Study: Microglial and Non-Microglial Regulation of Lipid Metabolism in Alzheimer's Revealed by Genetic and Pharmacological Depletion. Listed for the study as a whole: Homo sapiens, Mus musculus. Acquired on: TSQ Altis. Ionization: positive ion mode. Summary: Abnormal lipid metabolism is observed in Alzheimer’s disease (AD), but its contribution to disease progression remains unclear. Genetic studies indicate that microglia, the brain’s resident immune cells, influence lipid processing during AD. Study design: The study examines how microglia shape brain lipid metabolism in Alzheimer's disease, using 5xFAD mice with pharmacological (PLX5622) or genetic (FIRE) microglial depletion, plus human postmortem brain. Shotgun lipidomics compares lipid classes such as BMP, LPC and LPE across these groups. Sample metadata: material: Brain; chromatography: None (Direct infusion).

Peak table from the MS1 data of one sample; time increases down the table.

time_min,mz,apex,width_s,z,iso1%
0.07,605.6,3.7e5,5,-,-
0.08,512.3,6.3e5,4,-,-
0.08,572.3,5.1e5,17,-,-
0.08,624.8,4.7e5,6,-,-
0.08,627.8,3.3e5,5,-,-
0.08,558.9,4.8e5,11,-,-
0.08,533.7,3.4e5,5,-,-
0.09,689.5,4.1e5,6,-,-
0.09,517.6,3.6e5,3,-,-
0.09,712.6,3.6e5,4,-,-
0.11,572.9,6.7e5,13,-,-
0.11,556.8,5.6e5,14,-,-
0.11,884.7,3.5e5,5,-,-
0.12,580.4,4.7e5,3,-,-
0.12,552.8,3.9e5,4,-,-
0.12,514.4,3.4e5,4,-,-
0.13,529.4,6.1e5,7,-,-
0.13,705.6,5.2e5,3,-,-
0.13,898.5,4.2e5,18,-,-
0.13,596.6,4.0e5,8,-,-
0.13,606.9,3.5e5,4,-,-
0.13,932.1,3.5e5,3,-,-
0.13,610.6,3.3e5,3,-,-
0.13,691.1,3.3e5,9,-,-
0.13,654.0,3.7e5,18,-,-
0.14,555.8,4.4e5,19,-,-
0.14,779.3,4.1e5,5,-,-
0.14,685.8,3.6e5,6,-,-
0.14,748.0,3.4e5,6,-,-
0.16,674.3,1.7e6,3,-,-
0.16,573.9,4.5e5,4,-,-
0.16,912.8,3.4e5,7,-,-
0.16,820.2,3.3e5,6,-,-
0.17,700.6,5.5e5,6,-,-
0.17,564.6,3.7e5,4,-,-
0.17,677.8,3.5e5,5,-,-
0.17,531.5,3.5e5,6,-,-
0.17,632.0,3.2e5,12,-,-
0.17,829.0,3.2e5,5,-,-
0.17,745.1,3.2e5,3,-,-
0.18,516.0,7.1e5,3,-,-
0.18,865.6,3.6e5,15,-,-
0.18,650.5,3.3e5,10,-,-
0.18,590.8,3.8e5,5,-,-
0.18,642.4,3.7e5,17,-,-
0.18,534.9,3.6e5,12,-,-
0.18,616.6,3.5e5,5,-,-
0.19,661.8,3.8e5,8,-,-
0.19,545.8,3.2e5,4,-,-
0.19,934.6,3.2e5,8,-,-
0.20,746.9,4.1e5,5,-,-
0.20,896.5,4.1e5,21,-,-
0.20,706.5,4.0e5,11,-,-
0.20,555.0,3.9e5,7,-,-
0.21,726.5,7.0e5,6,-,-
0.21,624.4,3.8e5,33,-,-
0.21,699.9,3.6e5,3,-,-
0.21,582.3,3.2e5,4,-,-
0.22,600.7,3.9e5,9,-,-
0.22,870.7,3.8e5,5,-,-
0.22,805.1,3.3e5,3,-,-
0.23,760.5,2.9e6,3,-,-
0.23,674.4,1.1e6,4,-,-
0.23,825.9,3.9e5,10,-,-
0.23,553.0,3.7e5,5,-,-
0.23,862.8,3.6e5,6,-,-
0.23,645.6,3.6e5,20,-,-
0.23,603.7,3.2e5,11,-,-
0.23,537.4,5.0e5,9,-,-
0.23,571.4,4.4e5,4,-,-
0.23,900.5,3.5e5,18,-,-
0.23,921.2,3.3e5,6,-,-
0.23,715.9,3.3e5,27,-,-
0.23,619.9,3.2e5,13,-,-
0.24,832.8,5.4e5,4,-,-
0.24,678.6,4.1e5,7,-,-
0.24,733.1,4.0e5,12,-,-
0.24,869.0,3.9e5,10,-,-
0.24,512.0,3.7e5,4,-,-
0.24,578.7,3.5e5,8,-,-
0.24,937.3,3.3e5,8,-,-
0.25,787.7,7.3e5,2,-,-
0.25,850.9,4.5e5,4,-,-
0.25,615.2,3.2e5,5,-,-
0.25,611.2,3.2e5,4,-,-
0.26,873.7,3.9e5,10,-,-
0.26,684.9,3.5e5,14,-,-
0.27,587.0,4.4e5,7,1,59
0.27,717.4,4.3e5,14,-,-
0.27,551.7,4.0e5,14,-,-
0.27,586.0,3.6e5,7,-,-
0.27,519.3,3.5e5,7,-,-
0.28,575.5,4.7e5,3,-,-
0.28,515.8,3.6e5,5,-,-
0.28,980.5,3.4e5,304,-,-
0.28,561.2,3.4e5,6,-,-
0.29,777.5,6.0e5,9,-,-
0.29,697.2,4.1e5,5,-,-
0.29,707.7,3.9e5,13,-,-
0.29,948.6,3.6e5,30,-,-
0.29,911.1,3.6e5,7,-,-
0.29,899.6,3.5e5,24,-,-
0.29,963.6,3.5e5,40,-,-
0.29,646.9,3.3e5,18,-,-
0.29,572.1,3.2e5,7,-,-
0.30,748.9,4.8e5,9,-,-
0.30,913.5,4.2e5,9,-,-
0.30,714.8,3.8e5,15,-,-
0.30,650.6,3.7e5,8,-,-
0.30,617.8,3.4e5,5,-,-
0.30,728.4,3.3e5,19,-,-
0.31,582.5,5.7e5,6,-,-
0.31,918.8,5.2e5,10,1,57
0.31,809.8,5.1e5,4,-,-
0.31,566.8,4.2e5,10,-,-
0.31,808.0,4.2e5,9,-,-
0.31,852.3,4.1e5,11,-,-
0.31,922.8,3.9e5,3,-,-
0.31,519.0,3.5e5,10,-,-
0.31,921.5,3.4e5,22,-,-
0.31,617.0,3.3e5,8,-,-
0.32,853.5,8.7e5,3,-,-
0.32,636.7,4.2e5,3,-,-
0.32,752.1,4.1e5,8,-,-
0.32,610.8,3.8e5,8,-,-
0.32,902.0,3.4e5,4,-,-
0.33,837.8,4.9e5,2,-,-
0.33,615.4,4.3e5,14,-,-
0.33,639.3,4.2e5,10,-,-
0.33,586.4,3.8e5,14,-,-
0.33,660.9,3.7e5,7,-,-
0.33,644.8,3.2e5,17,-,-
0.33,940.4,3.2e5,33,-,-
0.33,720.3,4.0e5,11,-,-
0.34,567.6,4.4e5,8,-,-
0.34,511.9,4.3e5,8,-,-
0.34,821.9,3.9e5,4,-,-
0.34,805.1,3.8e5,4,-,-
0.34,642.7,3.3e5,10,-,-
0.34,634.9,3.2e5,11,-,-
0.35,858.5,6.6e5,11,-,-
0.35,609.6,4.3e5,4,-,-
0.35,554.3,3.6e5,15,-,-
0.35,962.6,3.5e5,39,-,-
0.35,863.5,3.4e5,8,-,-
0.35,718.9,3.4e5,6,-,-
0.35,704.0,3.3e5,14,-,-
0.35,919.6,3.2e5,16,-,-
0.35,959.6,3.2e5,16,-,-
0.36,916.4,5.8e5,5,-,-
0.36,595.6,5.5e5,10,-,-
0.36,596.9,4.3e5,11,-,-
0.36,563.6,3.6e5,4,-,-
0.36,703.4,3.3e5,12,-,-
0.37,943.9,5.6e5,6,-,-
0.37,556.7,5.2e5,30,-,-
0.37,708.7,4.8e5,18,-,-
0.37,942.1,3.5e5,5,-,-
0.38,843.6,7.0e5,12,-,-
0.38,555.0,4.9e5,31,-,-
0.38,696.6,4.6e5,3,-,-
0.38,596.2,4.3e5,8,-,-
0.38,641.6,3.9e5,10,-,-
0.38,845.3,3.9e5,9,-,-
0.38,938.4,3.7e5,13,-,-
0.38,688.1,3.2e5,9,-,-
0.38,603.2,6.0e5,6,1,58
0.38,684.9,4.4e5,3,-,-
0.38,604.4,4.0e5,7,-,-
0.38,956.6,4.0e5,17,-,-
0.38,886.5,3.8e5,28,-,-
0.38,602.4,3.8e5,12,-,-
0.38,927.5,3.5e5,6,-,-
0.39,731.3,4.6e5,11,-,-
0.39,700.0,4.2e5,8,-,-
0.39,901.6,3.9e5,3,-,-
0.39,686.4,3.7e5,13,-,-
0.39,558.2,3.4e5,16,-,-
0.39,639.6,3.4e5,17,-,-
0.39,915.2,3.3e5,8,-,-
0.39,586.8,3.3e5,5,-,-
0.40,599.2,4.8e5,14,-,-
0.40,880.4,4.1e5,19,-,-
0.40,663.4,4.0e5,30,-,-
0.40,587.3,3.7e5,13,-,-
0.41,631.4,4.9e5,29,-,-
0.41,910.6,4.0e5,6,-,-
0.41,606.7,3.8e5,5,-,-
0.41,897.0,3.6e5,11,-,-
0.41,559.2,3.3e5,8,-,-
0.41,965.5,3.2e5,9,-,-
0.42,976.5,3.5e5,21,-,-
0.42,891.4,3.2e5,17,-,-
0.42,626.6,3.2e5,11,-,-
0.43,674.4,7.0e5,4,-,-
0.43,673.3,6.1e5,2,-,-
0.43,564.6,3.9e5,5,-,-
0.43,574.5,3.6e5,6,-,-
0.43,608.2,3.4e5,10,-,-
0.43,859.6,3.2e5,6,-,-
